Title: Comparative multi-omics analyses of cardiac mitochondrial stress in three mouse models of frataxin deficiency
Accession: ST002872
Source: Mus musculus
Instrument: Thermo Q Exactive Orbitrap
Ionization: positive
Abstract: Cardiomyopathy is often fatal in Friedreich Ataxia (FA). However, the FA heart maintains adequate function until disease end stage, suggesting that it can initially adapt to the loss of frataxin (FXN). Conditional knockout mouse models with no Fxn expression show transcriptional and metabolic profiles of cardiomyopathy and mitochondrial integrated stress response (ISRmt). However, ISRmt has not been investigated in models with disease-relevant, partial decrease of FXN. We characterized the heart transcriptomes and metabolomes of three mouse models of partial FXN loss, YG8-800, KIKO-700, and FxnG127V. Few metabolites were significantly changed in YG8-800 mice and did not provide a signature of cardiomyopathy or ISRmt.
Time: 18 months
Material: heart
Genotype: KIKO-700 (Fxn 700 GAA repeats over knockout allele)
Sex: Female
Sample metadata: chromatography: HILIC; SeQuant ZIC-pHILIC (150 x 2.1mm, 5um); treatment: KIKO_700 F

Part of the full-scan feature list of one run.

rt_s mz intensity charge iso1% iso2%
735 516.084 4.1e4 - - -
735 558.062 3.1e4 - - -
735 278.087 3.0e4 - - -
736 120.066 3.8e5 - - -
736 124.024 3.0e5 - - -
736 175.119 2.9e5 - - -
736 133.061 2.5e5 - - -
736 159.077 2.5e5 - - -
736 182.081 2.1e5 - - -
736 220.118 2.0e5 - - -
736 172.118 1.4e5 - - -
736 149.023 1.2e5 - - -
736 158.118 1.2e5 - - -
736 170.092 1.0e5 - - -
736 370.052 9.7e4 - - -
736 166.052 8.0e4 - - -
736 164.092 6.5e4 - - -
736 343.165 6.2e4 - - -
736 187.108 5.5e4 - - -
736 181.097 4.9e4 - - -
736 173.092 4.2e4 - - -
736 186.113 3.1e4 - - -
738 468.126 1.3e5 - - -
738 260.197 8.2e4 - - -
738 212.052 6.3e4 - - -
738 322.074 6.1e4 - - -
738 333.117 3.0e4 - - -
739 615.155 2.0e5 1 26 -
739 639.074 9.3e4 - - -
739 279.072 8.2e4 - - -
739 333.169 8.0e4 - - -
739 237.996 6.8e4 - - -
739 452.085 5.9e4 - - -
739 194.049 5.0e4 - - -
739 296.098 4.9e4 - - -
739 332.043 3.6e4 - - -
739 285.121 3.5e4 - - -
740 389.132 1.4e5 1 14 -
740 337.172 1.4e5 1 15 -
740 819.126 7.8e4 - - -
740 456.078 6.3e4 - - -
740 478.061 4.5e4 - - -
740 182.093 3.6e4 - - -
742 159.113 1.6e5 - - -
742 450.019 9.7e4 - - -
742 327.029 4.7e4 - - -
742 405.010 4.6e4 - - -
742 841.108 3.1e4 - - -
742 637.138 2.9e4 - - -
743 177.087 3.4e5 1 6 -
743 262.069 1.2e5 - - -
743 262.051 3.9e4 - - -
743 237.054 3.9e4 - - -
743 284.197 3.6e4 - - -
744 625.116 2.0e5 1 24 -
744 560.092 1.1e5 - - -
744 263.031 6.9e4 - - -
744 257.154 3.0e4 - - -
745 205.155 8.2e4 - - -
745 422.036 7.0e4 - - -
745 270.148 4.3e4 - - -
745 112.087 3.6e4 - - -
747 335.074 3.5e5 1 11 -
747 630.072 1.3e5 1 20 -
747 469.050 7.9e4 - - -
747 393.019 5.7e4 - - -
747 593.090 4.8e4 - - -
747 589.096 4.6e4 - - -
747 357.056 4.5e4 - - -
747 605.137 4.3e4 - - -
747 208.075 4.1e4 - - -
747 582.073 3.5e4 - - -
747 652.054 3.1e4 - - -
748 956.138 5.7e4 - - -
748 776.085 4.6e4 - - -
749 250.092 7.7e4 - - -
749 484.277 7.5e4 1 26 -
749 795.115 7.4e4 - - -
749 490.996 5.4e4 - - -
749 188.056 4.5e4 - - -
749 338.077 3.8e4 - - -
749 272.088 3.4e4 - - -
749 155.118 3.2e4 - - -
749 696.119 2.9e4 - - -
750 697.102 4.0e5 1 26 -
750 719.085 8.1e4 - - -
750 218.103 7.7e4 - - -
750 521.069 7.0e4 - - -
750 233.067 5.9e4 - - -
750 233.042 5.2e4 - - -
750 706.067 4.6e4 - - -
750 248.088 4.4e4 - - -
750 543.051 3.8e4 - - -
750 601.056 3.5e4 - - -
750 212.085 3.0e4 - - -
750 294.228 3.0e4 - - -
752 490.074 1.8e5 1 18 -
752 168.066 1.5e5 - - -
752 239.139 1.4e5 1 16 -
752 195.003 1.0e5 - - -
752 579.074 7.0e4 - - -
752 226.038 5.3e4 - - -
752 178.073 4.5e4 - - -
752 247.048 4.1e4 - - -
753 144.066 2.7e5 - - -
753 253.009 2.2e5 - - -
753 447.032 1.8e5 - - -
753 487.117 1.7e5 1 14 -
753 425.045 1.0e5 - - -
753 666.931 9.5e4 - - -
753 344.086 9.5e4 - - -
753 346.041 7.1e4 - - -
753 221.077 6.9e4 - - -
753 387.011 4.0e4 - - -
753 203.007 3.6e4 - - -
753 553.166 3.4e4 - - -
753 271.106 3.3e4 - - -
753 248.078 2.8e4 - - -
753 586.965 2.8e4 - - -
753 401.061 2.7e4 - - -
754 300.085 3.8e5 1 11 -
754 191.066 3.2e5 - - -
754 231.027 1.9e5 - - -
754 202.108 1.7e5 - - -
754 248.053 1.4e5 - - -
754 97.028 8.5e4 - - -
754 688.913 3.7e4 - - -
754 459.903 3.6e4 - - -
754 490.893 3.5e4 - - -
754 218.077 2.7e4 - - -
755 146.981 1.6e5 - - -
755 613.160 3.8e4 - - -
757 140.011 3.5e5 - - -
757 196.961 1.9e5 - - -
757 116.011 1.6e5 - - -
757 213.016 1.5e5 - - -
757 507.919 6.6e4 - - -
757 392.915 5.8e4 - - -
757 311.964 4.8e4 - - -
757 230.043 4.8e4 - - -
757 605.896 3.5e4 - - -
757 213.988 3.0e4 - - -
758 98.984 1.8e5 - - -
758 142.086 9.0e4 - - -
758 409.942 5.0e4 - - -
758 294.938 4.4e4 - - -
758 464.082 3.3e4 - - -
758 188.092 2.9e4 - - -
759 144.982 3.5e5 - - -
759 192.033 2.5e5 - - -
759 414.898 4.4e4 - - -
759 146.027 4.1e4 - - -
759 254.043 3.2e4 - - -
760 433.887 2.9e5 - - -
760 336.894 2.4e5 - - -
760 414.885 1.9e5 1 15 -
760 373.912 1.3e5 - - -
760 357.934 1.0e5 - - -
760 353.921 8.6e4 - - -
760 400.901 6.8e4 - - -
760 227.100 5.8e4 - - -
760 123.044 4.3e4 - - -
760 340.081 3.3e4 - - -
762 430.862 1.5e5 - - -
762 260.053 8.0e4 - - -
762 306.094 3.7e4 - - -
763 145.050 3.9e4 - - -
763 276.108 3.4e4 - - -
764 263.053 1.4e5 - - -
764 460.825 1.3e5 - - -
764 528.840 6.2e4 - - -
764 206.067 5.9e4 - - -
764 207.006 4.2e4 - - -
764 161.993 4.1e4 - - -
764 120.966 4.0e4 - - -
766 109.029 8.3e4 - - -
766 218.943 5.6e4 - - -
766 285.035 5.0e4 - - -
767 416.873 1.9e5 - - -
767 278.064 1.4e5 - - -
767 482.807 2.9e4 - - -
768 283.019 4.2e5 1 7 -
768 243.027 3.5e5 - - -
768 358.876 8.0e4 - - -
768 338.902 6.2e4 - - -
768 436.866 5.4e4 - - -
768 313.112 4.0e4 - - -
768 305.001 3.7e4 - - -
769 262.140 1.6e5 - - -
769 225.016 3.0e4 - - -
769 130.123 2.8e4 - - -
771 175.144 4.0e5 1 10 -
772 261.037 2.9e5 - - -
773 631.150 1.0e5 1 26 -
773 290.146 5.4e4 - - -
773 402.978 4.6e4 - - -
773 436.880 3.7e4 - - -
775 166.050 1.3e5 - - -
777 273.037 1.5e5 - - -
777 313.030 1.3e5 - - -
777 219.006 1.0e5 - - -
777 221.150 5.2e4 - - -
777 290.064 2.9e4 - - -
777 193.002 2.8e4 - - -
777 308.074 2.8e4 - - -
779 237.016 5.7e4 - - -
780 240.925 1.7e5 - - -
780 438.856 5.5e4 - - -
780 458.847 3.0e4 - - -
780 275.935 3.0e4 - - -
780 91.058 2.9e4 - - -
780 216.985 2.8e4 - - -
781 330.073 8.0e4 - - -
781 243.074 5.2e4 - - -
781 158.922 3.3e4 - - -
783 449.078 3.9e4 - - -
783 74.071 3.1e4 - - -
784 151.626 4.2e4 - - -
785 142.948 4.2e5 - - -
785 380.858 6.2e4 - - -
785 148.004 4.0e4 - - -
787 262.907 1.9e5 - - -
787 183.975 1.4e5 - - -
787 427.096 1.4e5 1 14 -
787 316.961 8.2e4 - - -
787 460.838 6.6e4 - - -
787 452.844 6.0e4 - - -
787 360.884 5.3e4 - - -
787 382.866 4.5e4 - - -
787 302.064 4.1e4 - - -
788 688.139 8.0e4 1 28 -
788 300.984 5.6e4 - - -
788 395.894 4.3e4 - - -
788 458.863 2.8e4 - - -
789 301.153 3.4e5 1 12 -
789 190.098 6.1e4 - - -
789 284.197 4.3e4 - - -
789 379.916 4.3e4 - - -
790 103.087 1.3e5 - - -
790 177.102 4.2e4 - - -
793 204.148 2.8e4 - - -
794 178.993 7.3e4 - - -
794 311.979 3.7e4 - - -
794 296.002 3.1e4 - - -
794 214.029 2.8e4 - - -
796 160.076 7.6e4 - - -
796 114.062 3.5e4 - - -
796 255.029 2.9e4 - - -
797 147.113 8.9e4 - - -
797 408.029 3.6e4 - - -
798 506.007 9.4e4 - - -
798 375.224 3.8e4 - - -
798 749.106 3.4e4 - - -
798 173.071 3.3e4 - - -
800 152.057 4.0e5 1 5 -
800 585.093 1.1e5 - - -
800 727.124 7.8e4 1 36 -
800 617.101 6.3e4 - - -
800 611.027 5.9e4 - - -
800 366.097 5.0e4 - - -
800 930.122 4.5e4 - - -
800 426.992 3.2e4 - - -
800 402.022 3.1e4 - - -
800 567.063 3.0e4 - - -
801 405.010 3.8e5 - - -
802 646.078 3.8e4 - - -
803 422.036 3.0e5 1 10 -
803 243.027 1.9e5 - - -
803 207.006 5.3e4 - - -
803 98.984 3.1e4 - - -
805 589.045 1.8e5 1 20 -
805 538.084 8.5e4 - - -
805 624.096 5.9e4 - - -
805 140.011 5.0e4 - - -
805 406.013 3.7e4 - - -
805 586.095 3.3e4 - - -
805 114.063 3.2e4 - - -
805 284.053 3.0e4 - - -
805 424.960 2.9e4 - - -
806 225.016 2.2e5 - - -
806 359.085 1.6e5 1 11 -
806 127.039 1.4e5 - - -
806 402.978 8.6e4 - - -
806 521.068 4.5e4 - - -
806 665.040 3.8e4 - - -
809 305.001 9.6e4 - - -
809 370.254 6.3e4 - - -
810 333.058 3.0e4 - - -
810 381.067 2.9e4 - - -
813 369.250 2.8e5 - - -
813 218.984 8.7e4 - - -
813 256.101 6.1e4 - - -
813 277.103 4.2e4 - - -
814 744.084 1.6e5 1 23 -
817 566.079 4.2e4 - - -
817 214.647 4.0e4 - - -
817 320.109 3.0e4 - - -
819 185.129 1.1e5 2 19 -
819 252.993 6.4e4 - - -
819 279.006 5.2e4 - - -
819 627.202 2.8e4 - - -
821 260.011 6.5e4 - - -
821 297.917 5.2e4 - - -
821 148.004 2.7e4 - - -
822 416.374 7.7e4 - - -
822 189.151 4.5e4 - - -
822 362.063 4.5e4 - - -
822 228.171 4.3e4 - - -
822 285.069 3.3e4 - - -
822 120.102 3.3e4 - - -
822 308.109 2.7e4 - - -
823 263.087 1.1e5 - - -
823 288.048 8.1e4 - - -
823 209.129 4.5e4 - - -
825 340.081 1.6e5 1 12 -
825 290.098 1.2e5 - - -
825 394.092 3.4e4 - - -
826 274.015 3.0e4 - - -
826 70.570 2.8e4 - - -
827 508.004 1.5e5 - - -
827 144.138 6.7e4 - - -
827 190.157 6.6e4 - - -
829 733.107 3.0e4 - - -
829 484.117 2.8e4 - - -
829 309.166 2.7e4 - - -
830 298.188 2.8e5 1 16 -
830 657.124 1.3e5 - - -
830 651.108 7.3e4 - - -
830 749.084 5.7e4 - - -
830 306.093 2.8e4 - - -
831 307.083 2.7e5 2 29 -
831 205.155 1.2e5 - - -
831 249.072 9.6e4 - - -
831 189.151 7.8e4 - - -
831 735.094 5.9e4 - - -
831 291.702 4.1e4 - - -
831 166.053 4.0e4 - - -
831 198.168 3.6e4 - - -
831 156.138 3.5e4 - - -
831 215.223 2.8e4 - - -
832 175.144 3.3e5 1 11 -
832 637.116 5.9e4 - - -
832 158.165 3.5e4 - - -
835 658.128 3.2e4 - - -
836 157.170 8.9e4 - - -
836 192.050 3.1e4 - - -
839 556.138 7.1e4 1 24 -
842 604.105 5.8e4 - - -
843 238.038 4.3e4 - - -
846 277.103 3.0e4 - - -
847 193.132 5.8e4 - - -
847 305.098 4.0e4 - - -
848 140.046 3.0e4 - - -
850 444.032 5.0e4 - - -
850 333.169 3.8e4 - - -
851 288.228 7.1e4 - - -
851 270.148 3.4e4 - - -
851 787.043 3.1e4 - - -
852 689.066 3.0e5 1 23 6
852 74.119 5.5e4 - - -
852 590.090 5.2e4 - - -
852 172.170 3.6e4 - - -
854 164.930 1.3e5 - - -
854 711.048 8.1e4 1 25 -
854 263.088 5.6e4 - - -
854 259.961 5.3e4 - - -
854 213.121 4.1e4 - - -
856 128.954 6.4e4 - - -
858 291.082 4.1e5 1 10 -
858 313.064 2.5e5 1 11 -
858 335.046 3.9e4 - - -
858 433.024 3.2e4 - - -
859 397.103 7.3e4 - - -
859 143.118 5.9e4 - - -
862 129.055 4.2e5 - - -
862 241.154 3.8e5 - - -
862 115.063 2.5e5 - - -
862 142.026 1.8e5 - - -
862 175.119 1.6e5 - - -
862 150.058 1.5e5 - - -
862 220.118 1.5e5 - - -
862 182.081 1.4e5 - - -
862 124.024 1.2e5 - - -
862 159.077 1.2e5 - - -
862 149.023 1.1e5 - - -
862 133.061 9.8e4 1 16 -
862 169.986 9.3e4 - - -
862 158.118 8.2e4 - - -
862 228.123 7.3e4 - - -
862 198.124 6.8e4 - - -
862 107.070 6.5e4 - - -
862 170.092 5.1e4 - - -
862 215.139 5.0e4 - - -
862 113.060 4.1e4 - - -
862 150.066 3.4e4 - - -
862 325.154 3.2e4 - - -
862 106.050 3.2e4 - - -
865 249.072 1.3e5 - - -
865 271.054 3.5e4 - - -
865 166.053 3.1e4 - - -
